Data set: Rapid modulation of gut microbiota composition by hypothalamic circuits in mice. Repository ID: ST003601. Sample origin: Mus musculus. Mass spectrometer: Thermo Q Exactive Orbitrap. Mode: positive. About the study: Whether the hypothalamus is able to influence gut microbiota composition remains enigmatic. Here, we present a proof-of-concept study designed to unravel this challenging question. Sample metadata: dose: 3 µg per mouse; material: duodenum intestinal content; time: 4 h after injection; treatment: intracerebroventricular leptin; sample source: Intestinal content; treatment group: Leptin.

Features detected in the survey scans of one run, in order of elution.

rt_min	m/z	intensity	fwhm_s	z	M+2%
13.43	117.066	5.5e5	19	-	-
13.43	86.071	3.1e5	158	-	-
13.43	60.081	3.0e5	74	-	-
13.43	157.097	1.4e5	90	-	-
13.43	98.982	1.4e5	19	-	-
13.43	150.077	1.2e5	35	-	-
13.43	156.077	1.0e5	93	-	-
13.43	105.110	9.5e4	19	-	-
13.43	172.133	7.9e4	42	-	-
13.43	190.144	7.7e4	87	-	-
13.43	192.108	5.8e4	109	-	-
13.48	184.073	1.6e6	13	-	-
13.48	64.526	1.5e6	13	-	-
13.48	794.298	8.1e5	13	-	-
13.48	553.168	4.1e5	13	-	-
13.48	166.026	2.4e5	13	-	-
13.48	298.064	1.6e5	13	-	-
13.48	110.020	1.3e5	19	-	-
13.48	443.589	1.3e5	16	-	-
13.48	127.033	1.2e5	160	-	-
13.48	159.113	1.1e5	19	-	-
13.48	358.035	9.5e4	16	-	-
13.48	102.066	9.0e4	29	-	-
13.48	151.087	7.9e4	106	-	-
13.48	140.011	6.2e4	16	-	-
13.48	95.056	5.6e4	151	-	-
13.53	258.122	1.3e6	16	1	-
13.53	308.090	7.7e5	13	-	-
13.53	83.080	2.3e5	51	-	-
13.53	166.062	1.9e5	13	-	-
13.53	221.018	1.3e5	16	-	-
13.53	173.129	8.6e4	26	-	-
13.53	112.076	7.9e4	87	-	-
13.53	83.066	7.4e4	58	-	-
13.53	202.155	6.0e4	190	-	-
13.59	84.057	7.5e5	176	-	-
13.59	371.169	5.1e5	19	-	-
13.59	132.066	4.7e5	77	-	-
13.59	203.139	4.2e5	29	-	-
13.59	144.102	3.2e5	42	-	-
13.59	175.107	2.5e5	22	-	-
13.59	215.139	2.3e5	32	-	-
13.59	83.081	2.0e5	22	-	-
13.59	229.155	1.8e5	38	-	-
13.59	136.076	1.8e5	119	-	-
13.59	128.082	1.7e5	282	-	-
13.59	129.105	1.7e5	32	-	-
13.59	192.102	1.6e5	35	-	-
13.59	142.086	1.5e5	29	-	-
13.59	201.123	1.4e5	38	-	-
13.59	138.049	1.4e5	286	-	-
13.59	153.066	1.2e5	164	-	-
13.59	181.072	9.5e4	45	-	-
13.59	143.118	7.2e4	38	-	-
13.59	115.073	6.3e4	84	-	-
13.59	83.070	5.1e4	71	-	-
13.59	103.054	4.5e4	42	-	-
13.64	163.071	6.0e5	13	-	-
13.64	368.229	4.4e5	13	-	-
13.64	204.098	4.1e5	10	-	-
13.64	160.076	2.6e5	96	-	-
13.64	205.097	1.6e5	241	-	-
13.64	114.091	1.2e5	22	-	-
13.64	532.319	9.2e4	26	-	-
13.64	264.119	7.2e4	16	-	-
13.64	132.113	5.8e4	145	-	-
13.64	165.055	5.1e4	29	-	-
13.64	123.092	4.7e4	167	-	-
13.69	275.135	1.1e6	10	-	-
13.69	269.161	1.1e6	13	-	-
13.69	625.115	2.7e5	13	-	-
13.69	387.271	2.6e5	13	-	-
13.69	456.318	1.7e5	22	-	-
13.69	138.058	1.6e5	22	-	-
13.69	430.302	1.1e5	16	-	-
13.69	271.074	3.7e4	48	-	-
13.75	114.074	5.9e4	42	-	-
13.75	224.128	4.6e4	29	-	-
13.80	261.119	4.9e5	13	-	-
13.80	220.093	4.2e5	13	-	-
13.80	324.059	2.1e5	16	-	-
13.80	372.224	2.1e5	13	-	-
13.80	283.101	2.1e5	13	-	-
13.80	426.246	1.2e5	13	-	-
13.80	219.134	5.0e4	58	-	-
13.80	346.041	4.9e4	16	-	-
13.80	154.097	4.9e4	373	-	-
13.80	95.057	4.3e4	35	-	-
13.80	234.956	4.1e4	42	-	-
13.80	109.072	3.8e4	64	-	-
13.80	782.567	3.6e4	29	-	-
13.80	103.955	3.6e4	68	-	-
13.80	166.072	3.0e4	48	-	-
13.85	144.982	1.1e6	29	-	-
13.85	141.113	8.8e5	58	1	-
13.85	114.062	4.7e5	58	-	-
13.85	142.026	4.7e5	45	-	-
13.85	437.250	3.5e5	16	-	-
13.85	204.087	2.5e5	29	-	-
13.85	133.097	2.3e5	103	-	-
13.85	374.182	1.9e5	13	-	-
13.85	142.948	1.8e5	48	-	-
13.85	329.193	1.8e5	13	-	-
13.85	114.034	1.7e5	90	-	-
13.85	164.008	8.6e4	42	-	-
13.85	166.080	8.3e4	22	-	-
13.85	123.099	6.0e4	26	-	-
13.85	182.092	5.0e4	16	-	-
13.85	345.249	4.4e4	16	-	-
13.85	75.057	4.2e4	84	-	-
13.85	166.123	4.1e4	58	-	-
13.85	191.102	3.5e4	26	-	-
13.91	190.082	2.1e5	13	-	-
13.91	560.319	9.8e4	19	-	-
13.91	294.129	6.7e4	19	-	-
13.91	100.039	5.3e4	173	-	-
13.91	152.022	4.7e4	74	-	-
13.91	388.305	4.3e4	35	-	-
13.91	204.134	3.6e4	35	-	-
13.91	146.096	3.5e4	45	-	-
13.96	193.082	1.4e6	13	-	-
13.96	234.108	7.3e5	13	-	-
13.96	86.096	6.2e5	48	-	-
13.96	94.062	5.2e5	13	-	-
13.96	378.162	2.9e5	13	-	-
13.96	400.144	1.6e5	10	-	-
13.96	118.082	7.4e4	26	-	-
13.96	80.037	5.2e4	228	-	-
13.96	118.090	4.9e4	29	-	-
14.01	303.145	3.8e5	13	-	-
14.01	245.186	3.3e5	13	-	-
14.01	90.052	7.9e4	39	-	-
14.01	171.113	4.0e4	61	-	-
14.01	95.024	3.4e4	51	-	-
14.07	121.065	4.0e5	129	-	-
14.07	177.102	3.6e5	132	-	-
14.07	359.265	2.7e5	29	-	-
14.07	144.081	1.8e5	209	-	-
14.07	247.103	1.7e5	13	-	-
14.07	322.124	9.0e4	19	-	-
14.07	209.946	7.4e4	48	-	-
14.07	123.100	6.8e4	48	-	-
14.07	139.095	5.9e4	142	-	-
14.07	80.948	5.2e4	48	-	-
14.07	156.102	4.2e4	35	-	-
14.07	147.115	3.5e4	32	-	-
14.12	278.098	6.0e4	16	-	-
14.17	220.093	3.5e5	13	-	-
14.17	379.146	2.5e5	13	-	-
14.17	460.313	1.8e5	16	-	-
14.17	89.079	3.4e4	51	-	-
14.23	231.170	1.0e5	32	-	-
14.23	456.293	9.7e4	16	-	-
14.23	65.019	8.1e4	84	-	-
14.23	148.993	7.4e4	48	-	-
14.23	159.124	3.3e4	106	-	-
14.28	144.982	9.7e5	29	-	-
14.28	141.113	8.6e5	68	-	-
14.28	79.029	5.8e5	45	-	-
14.28	114.062	4.4e5	87	-	-
14.28	114.062	3.8e5	157	-	-
14.28	301.187	3.0e5	13	-	-
14.28	370.208	1.3e5	19	-	-
14.28	90.977	1.2e5	45	-	-
14.28	584.089	1.1e5	13	-	-
14.28	482.272	1.0e5	13	-	-
14.28	123.941	6.5e4	39	-	-
14.28	158.964	6.2e4	48	-	-
14.28	141.958	5.2e4	48	-	-
14.28	151.035	3.8e4	29	-	-
14.28	138.066	3.6e4	48	-	-
14.28	217.105	3.5e4	32	-	-
14.28	189.102	3.2e4	23	-	-
14.28	150.128	2.8e4	29	-	-
14.28	219.113	2.8e4	32	-	-
14.28	122.068	2.7e4	16	-	-
14.34	227.125	9.1e5	61	1	-
14.34	136.048	4.4e5	58	-	-
14.34	342.156	4.3e5	13	-	-
14.34	107.967	2.9e5	45	-	-
14.34	376.295	2.1e5	167	1	-
14.34	373.255	2.0e5	13	-	-
14.34	331.233	1.2e5	19	-	-
14.34	360.166	8.7e4	29	-	-
14.34	533.328	7.6e4	13	-	-
14.34	380.327	7.2e4	183	-	-
14.34	199.975	7.2e4	42	-	-
14.34	242.150	4.7e4	257	-	-
14.34	475.776	4.7e4	23	-	-
14.34	360.268	4.5e4	23	-	-
14.34	185.990	4.0e4	19	-	-
14.34	139.988	4.0e4	61	-	-
14.34	192.944	3.7e4	16	-	-
14.34	175.954	3.7e4	19	-	-
14.34	213.983	3.1e4	16	-	-
14.34	145.097	2.9e4	26	-	-
14.34	174.149	2.5e4	19	-	-
14.39	340.197	3.8e5	16	-	-
14.39	536.254	5.6e4	13	-	-
14.39	90.094	4.0e4	35	-	-
